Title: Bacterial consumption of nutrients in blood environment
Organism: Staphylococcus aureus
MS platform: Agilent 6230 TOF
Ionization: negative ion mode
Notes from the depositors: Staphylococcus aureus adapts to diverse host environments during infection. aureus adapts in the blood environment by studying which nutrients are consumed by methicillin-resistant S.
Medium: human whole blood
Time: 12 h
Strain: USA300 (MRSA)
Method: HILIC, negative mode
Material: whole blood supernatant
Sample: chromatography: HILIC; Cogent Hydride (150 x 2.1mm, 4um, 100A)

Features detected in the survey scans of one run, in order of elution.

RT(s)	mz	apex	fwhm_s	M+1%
1350	358.902	6.6e3	7	-
1351	90.136	1.4e4	16	-
1351	252.931	7.4e3	30	-
1351	443.898	6.0e3	66	-
1352	346.906	1.3e4	19	-
1352	398.907	7.6e3	15	-
1353	116.953	7.1e3	13	-
1355	250.961	8.7e3	64	-
1355	582.847	7.1e3	24	-
1358	276.922	7.7e3	10	-
1359	358.905	7.4e3	24	-
1361	462.847	8.1e3	60	-
1362	532.833	7.6e3	39	-
1362	422.857	7.2e3	16	-
1363	474.885	8.7e3	25	-
1363	1038.000	8.7e3	9	-
1365	446.880	7.2e3	10	-
1365	462.854	7.0e3	5	-
1365	268.901	6.4e3	6	-
1366	1021.627	1.2e4	14	-
1366	294.923	7.8e3	10	-
1366	137.007	7.6e3	148	-
1366	505.879	7.1e3	69	-
1367	444.890	8.6e3	20	-
1367	175.965	7.2e3	23	-
1367	344.908	5.9e3	18	-
1368	444.885	8.5e3	13	-
1368	468.864	7.0e3	25	-
1371	482.852	6.1e3	35	-
1371	231.956	6.0e3	24	-
1371	498.841	5.9e3	22	-
1372	454.863	8.5e3	91	-
1372	195.935	8.5e3	31	-
1374	290.934	1.2e4	45	-
1375	90.136	1.4e4	6	-
1375	424.890	7.3e3	41	-
1375	600.806	5.9e3	88	-
1376	211.960	1.1e4	13	-
1376	335.922	7.5e3	9	-
1376	284.949	7.4e3	20	-
1377	360.892	7.5e3	34	-
1378	276.923	8.5e3	13	-
1378	474.878	8.3e3	17	-
1379	414.891	8.1e3	8	-
1379	291.000	7.3e3	14	-
1379	528.839	6.3e3	9	-
1379	222.951	6.2e3	12	-
1381	236.948	8.2e3	91	-
1381	466.873	7.7e3	69	-
1381	446.879	6.8e3	19	-
1381	484.868	6.6e3	6	-
1382	308.927	7.9e3	7	-
1383	294.946	8.0e3	17	-
1383	452.857	7.2e3	47	-
1383	175.967	6.5e3	12	-
1384	294.898	9.2e3	14	-
1385	258.922	8.4e3	18	-
1385	276.927	6.5e3	14	-
1386	90.131	1.4e4	7	-
1386	346.909	1.4e4	142	-
1386	354.921	9.3e3	24	-
1386	206.960	7.7e3	74	-
1386	582.840	6.7e3	10	-
1387	352.915	8.5e3	17	-
1387	358.909	7.2e3	25	-
1389	111.864	1.2e4	9	-
1389	534.859	7.2e3	14	-
1389	568.847	6.4e3	53	-
1389	524.832	5.9e3	10	-
1391	236.947	7.2e3	22	-
1391	222.952	6.1e3	8	-
1392	312.905	9.8e3	50	-
1394	262.931	1.2e4	393	-
1394	374.908	8.3e3	144	-
1394	524.826	6.9e3	122	-
1395	342.993	1.2e4	171	-
1395	195.935	9.8e3	15	-
1395	318.935	9.4e3	26	-
1395	116.956	7.9e3	59	-
1395	462.848	7.8e3	55	-
1395	294.947	6.5e3	8	-
1396	152.984	8.5e3	19	-
1397	175.968	6.7e3	14	-
1398	90.136	1.5e4	12	-
1398	212.955	1.3e4	7	-
1398	454.859	7.7e3	15	-
1400	506.873	1.1e4	18	-
1400	436.877	8.3e3	34	-
1400	464.848	6.9e3	93	-
1400	1023.573	6.0e3	11	-
1403	490.874	9.7e3	6	-
1403	474.884	8.6e3	21	-
1403	959.997	7.4e3	413	-
1404	290.933	1.0e4	12	-
1404	528.840	6.1e3	29	-
1406	548.833	6.0e3	23	-
1407	212.958	1.5e4	11	-
1407	444.884	8.4e3	17	-
1407	452.863	7.2e3	19	-
1407	122.975	5.9e3	94	-
1408	336.923	7.3e3	13	-
1408	338.899	6.9e3	46	-
1408	358.899	6.4e3	7	-
1409	414.887	9.3e3	33	-
1409	532.836	7.5e3	19	-
1409	500.853	6.9e3	65	-
1409	473.889	6.4e3	40	-
1410	1038.004	8.9e3	62	-
1410	294.898	7.8e3	14	-
1410	534.864	7.4e3	12	-
1411	484.870	7.9e3	44	-
1411	424.887	6.4e3	8	-
1412	209.954	1.8e4	8	-
1414	1022.573	8.7e3	12	-
1415	90.129	1.4e4	6	-
1415	312.907	8.8e3	25	-
1415	250.959	7.2e3	10	-
1418	211.957	1.1e4	10	-
1418	322.922	8.5e3	40	-
1418	524.827	6.9e3	29	-
1418	358.909	6.5e3	19	-
1420	294.948	8.7e3	9	-
1420	258.926	6.6e3	7	-
1420	505.876	6.2e3	11	-
1421	335.925	8.5e3	37	-
1421	444.885	7.5e3	9	-
1421	344.913	6.2e3	55	-
1422	111.864	1.2e4	23	-
1423	446.872	6.7e3	18	-
1424	534.861	7.1e3	16	-
1425	250.961	8.5e3	26	-
1425	258.920	8.1e3	7	-
1425	336.919	7.9e3	11	-
1426	212.955	1.4e4	18	-
1430	468.863	6.2e3	8	-
1432	500.855	8.4e3	13	-
1434	434.866	6.5e3	15	-
